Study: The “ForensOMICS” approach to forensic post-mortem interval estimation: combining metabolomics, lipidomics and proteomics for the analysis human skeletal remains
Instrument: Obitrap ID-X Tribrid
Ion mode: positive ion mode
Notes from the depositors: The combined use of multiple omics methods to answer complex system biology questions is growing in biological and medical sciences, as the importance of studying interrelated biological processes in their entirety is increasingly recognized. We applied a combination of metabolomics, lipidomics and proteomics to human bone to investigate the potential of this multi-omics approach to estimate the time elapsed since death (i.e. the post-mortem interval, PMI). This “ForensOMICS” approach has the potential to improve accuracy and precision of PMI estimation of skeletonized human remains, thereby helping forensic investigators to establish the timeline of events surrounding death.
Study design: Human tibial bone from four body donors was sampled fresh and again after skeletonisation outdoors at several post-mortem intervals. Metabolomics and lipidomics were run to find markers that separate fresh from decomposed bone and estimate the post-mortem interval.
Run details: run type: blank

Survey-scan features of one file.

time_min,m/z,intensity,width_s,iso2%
2.04,805.573,2.5e5,1,-
2.04,678.445,2.3e5,2,-
2.04,518.336,2.3e5,5,-
2.04,562.362,2.2e5,5,-
2.04,634.419,2.1e5,2,-
2.04,777.578,2.1e5,2,-
2.04,888.614,2.0e5,2,-
2.04,474.310,1.8e5,4,-
2.04,1170.856,1.8e5,4,-
2.04,487.361,1.8e5,2,-
2.04,1126.829,1.7e5,1,-
2.06,612.505,2.6e5,2,-
2.06,924.641,2.0e5,2,-
2.06,656.455,1.9e5,6,-
2.06,607.960,1.7e5,6,-
2.08,835.619,2.2e5,6,-
2.08,753.474,1.8e5,3,-
2.09,510.033,2.5e5,1,-
2.09,461.496,3.6e5,3,-
2.09,666.131,2.3e5,3,-
2.09,578.748,1.7e5,8,-
2.09,507.369,1.7e5,2,-
2.10,536.404,2.2e5,3,-
2.10,749.039,4.6e5,2,-
2.10,578.414,3.3e5,4,-
2.10,622.440,3.2e5,2,-
2.10,536.350,2.1e5,2,-
2.10,514.392,1.9e5,2,-
2.10,718.025,1.7e5,4,-
2.11,791.593,3.3e5,4,-
2.11,993.749,2.9e5,1,-
2.11,680.807,2.0e5,3,-
2.12,491.293,4.1e5,4,-
2.12,492.296,2.2e5,1,-
2.12,656.788,2.0e5,1,-
2.12,453.362,1.7e5,3,-
2.12,498.401,1.7e5,3,-
2.13,488.359,3.0e5,1,-
2.13,524.452,2.7e5,1,-
2.13,877.663,2.3e5,1,-
